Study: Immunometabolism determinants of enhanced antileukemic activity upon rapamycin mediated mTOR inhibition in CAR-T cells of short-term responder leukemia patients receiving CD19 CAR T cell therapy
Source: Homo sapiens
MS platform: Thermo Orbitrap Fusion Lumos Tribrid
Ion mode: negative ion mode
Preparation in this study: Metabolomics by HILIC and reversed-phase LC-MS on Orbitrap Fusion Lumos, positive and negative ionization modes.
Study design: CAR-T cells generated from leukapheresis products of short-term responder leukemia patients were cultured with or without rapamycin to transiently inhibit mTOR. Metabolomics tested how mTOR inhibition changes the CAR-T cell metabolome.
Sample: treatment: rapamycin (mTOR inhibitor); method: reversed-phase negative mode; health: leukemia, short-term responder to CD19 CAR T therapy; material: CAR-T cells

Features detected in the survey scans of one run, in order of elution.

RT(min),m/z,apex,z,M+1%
12.53,301.048,2.4e5,-,-
12.53,287.186,1.4e5,-,-
12.53,129.056,9.4e4,-,-
12.54,268.985,6.9e5,-,-
12.54,311.013,5.7e5,-,-
12.54,309.171,1.3e5,-,-
12.54,487.042,1.2e5,-,-
12.54,113.989,1.2e5,-,-
12.54,557.006,1.1e5,-,-
12.54,283.057,1.1e5,-,-
12.55,194.988,4.3e5,-,-
12.55,342.983,1.4e5,-,-
12.55,419.192,1.2e5,-,-
12.55,447.048,1.1e5,-,-
12.55,277.030,1.0e5,-,-
12.56,181.008,1.4e5,-,-
12.57,256.192,3.3e5,-,-
12.57,359.171,2.3e5,-,-
12.57,224.979,1.3e5,-,-
12.58,271.001,6.4e5,-,-
12.58,197.003,5.8e5,-,-
12.58,287.223,4.3e5,-,-
12.58,213.150,2.2e5,-,-
12.58,286.976,1.5e5,-,-
12.58,340.012,1.3e5,-,-
12.58,533.026,1.1e5,-,-
12.58,196.984,1.1e5,-,-
12.59,212.997,3.9e5,-,-
12.59,269.139,3.9e5,-,-
12.59,169.008,3.0e5,-,-
12.60,202.994,6.5e5,-,-
12.60,569.025,1.2e5,-,-
12.61,335.033,3.6e5,-,-
12.61,341.160,1.2e5,-,-
12.61,159.007,1.1e5,-,-
12.62,154.993,3.7e5,-,-
12.62,221.082,3.0e5,-,-
12.62,493.265,1.7e5,-,-
12.62,535.022,1.4e5,-,-
12.62,583.023,1.2e5,-,-
12.62,245.022,1.1e5,-,-
12.63,199.134,3.1e5,-,-
12.63,211.019,2.6e5,-,-
12.63,244.164,1.2e5,-,-
12.63,563.306,1.0e5,-,-
12.64,260.980,2.7e5,-,-
12.64,366.983,1.5e5,-,-
12.64,444.995,1.3e5,-,-
12.64,279.126,1.1e5,-,-
12.65,207.005,4.2e5,-,-
12.65,377.044,1.7e5,-,-
12.65,489.270,1.5e5,-,-
12.65,603.029,1.3e5,-,-
12.65,405.039,1.2e5,-,-
12.66,475.042,1.3e5,-,-
12.66,364.987,1.2e5,-,-
12.66,589.013,1.1e5,-,-
12.66,284.004,1.0e5,-,-
12.67,173.118,3.1e5,-,-
12.67,299.032,2.4e5,-,-
12.67,267.143,1.7e5,-,-
12.67,257.176,1.5e5,-,-
12.67,283.155,1.3e5,-,-
12.68,457.244,1.8e5,-,-
12.68,259.019,1.8e5,-,-
12.68,173.082,1.5e5,-,-
12.68,343.213,1.1e5,-,-
12.69,248.979,3.2e5,-,-
12.70,227.129,6.6e5,-,-
12.70,251.092,6.2e5,-,-
12.70,319.039,5.2e5,-,-
12.70,269.022,4.5e5,-,-
12.70,178.993,4.0e5,-,-
12.70,217.009,2.4e5,-,-
12.70,179.108,1.6e5,-,-
12.70,183.139,1.5e5,-,-
12.70,565.012,1.3e5,-,-
12.71,285.016,4.6e5,-,-
12.71,315.181,2.3e5,-,-
12.71,329.161,1.4e5,-,-
12.72,456.993,1.5e5,-,-
12.72,195.006,1.1e5,-,-
12.73,266.151,4.5e5,-,-
12.73,307.156,1.8e5,-,-
12.73,223.028,1.7e5,-,-
12.73,361.049,1.2e5,-,-
12.74,292.986,4.7e5,-,-
12.74,237.016,2.6e5,-,-
12.74,225.150,1.4e5,-,-
12.74,241.108,1.2e5,-,-
12.75,162.999,2.6e5,-,-
12.75,427.234,1.4e5,-,-
12.76,410.991,1.5e5,-,-
12.76,547.022,1.3e5,-,-
12.76,131.035,1.2e5,-,-
12.76,473.239,1.1e5,-,-
12.77,249.016,3.5e5,-,-
12.77,143.071,1.6e5,-,-
12.77,551.016,1.4e5,-,-
12.77,441.057,1.4e5,-,-
12.78,325.202,4.2e5,-,-
12.78,275.013,3.4e5,-,-
12.78,289.028,2.7e5,-,-
12.78,409.050,1.8e5,-,-
12.78,561.019,1.2e5,-,-
12.78,132.991,1.1e5,-,-
12.78,549.019,1.1e5,-,-
12.79,201.015,1.5e5,-,-
12.81,267.006,6.8e5,-,-
12.81,343.020,6.2e5,-,-
12.81,277.010,4.3e5,-,-
12.81,284.980,3.2e5,-,-
12.81,187.134,1.8e5,-,-
12.81,279.026,1.5e5,-,-
12.81,287.186,1.5e5,-,-
12.81,292.011,1.5e5,-,-
12.81,373.187,1.3e5,-,-
12.81,747.565,1.3e5,-,-
12.81,583.023,1.3e5,-,-
12.81,553.013,1.2e5,-,-
12.82,331.249,4.9e5,-,-
12.82,255.160,2.6e5,-,-
12.82,295.020,2.6e5,-,-
12.82,213.015,2.1e5,-,-
12.82,353.195,2.0e5,-,-
12.82,340.012,1.4e5,-,-
12.82,458.990,1.3e5,-,-
12.83,235.000,5.0e5,-,-
12.83,252.974,1.9e5,-,-
12.84,291.026,1.5e5,-,-
12.84,129.936,1.3e5,-,-
12.84,364.987,1.3e5,-,-
12.85,162.982,1.5e5,-,-
12.86,236.979,6.3e5,-,-
12.86,269.176,2.0e5,-,-
12.86,193.009,1.8e5,-,-
12.86,243.025,1.6e5,-,-
12.86,377.043,1.2e5,-,-
12.86,333.155,1.2e5,-,-
12.86,194.924,1.2e5,-,-
12.87,299.150,1.4e5,-,-
12.87,343.039,1.4e5,-,-
12.87,257.139,1.4e5,-,-
12.88,329.043,1.5e5,-,-
12.89,297.017,4.2e5,-,-
12.89,223.028,2.8e5,-,-
12.89,333.054,1.8e5,-,-
12.89,279.160,1.6e5,-,-
12.89,157.051,1.6e5,-,-
12.89,326.188,1.5e5,-,-
12.90,224.996,6.9e5,-,-
12.90,219.005,4.2e5,-,-
12.90,239.060,3.0e5,-,-
12.90,301.028,2.5e5,-,-
12.90,248.080,1.8e5,-,-
12.90,313.202,1.3e5,-,-
12.90,402.984,1.3e5,-,-
12.90,573.020,1.3e5,-,-
12.91,230.988,5.7e5,-,-
12.91,294.982,4.8e5,-,-
12.91,317.023,4.6e5,-,-
12.91,281.022,2.7e5,-,-
12.91,227.012,2.4e5,-,-
12.91,349.049,1.7e5,-,-
12.91,140.996,1.3e5,-,-
12.92,347.033,4.0e5,-,-
12.92,166.993,2.3e5,-,-
12.92,321.035,1.7e5,-,-
12.93,288.992,5.8e5,-,-
12.93,191.108,4.5e5,-,-
12.93,270.207,3.4e5,-,-
12.93,565.012,1.8e5,-,-
12.93,553.033,1.6e5,-,-
12.94,316.987,6.9e5,-,-
12.94,309.017,3.9e5,-,-
12.94,223.134,1.6e5,-,-
12.94,361.049,1.4e5,-,-
12.94,213.150,1.3e5,-,-
12.94,132.991,1.2e5,-,-
12.95,311.186,2.6e5,-,-
12.95,296.979,4.9e5,-,-
12.95,448.307,2.0e5,-,-
12.95,441.057,1.4e5,-,-
12.96,198.999,3.3e5,-,-
12.96,512.999,1.3e5,-,-
12.97,239.014,2.2e5,-,-
12.98,427.040,3.1e5,-,-
12.98,399.237,3.0e5,-,-
12.98,447.047,1.8e5,-,-
12.99,355.040,1.6e5,-,-
13.00,411.239,5.4e5,-,-
13.00,375.026,4.6e5,-,-
13.00,310.977,1.9e5,-,-
13.00,236.096,1.8e5,-,-
13.00,573.019,1.7e5,-,-
13.00,286.976,1.6e5,-,-
13.00,358.002,1.4e5,-,-
13.00,393.055,1.4e5,-,-
13.01,353.024,6.4e5,-,-
13.01,319.019,6.4e5,-,-
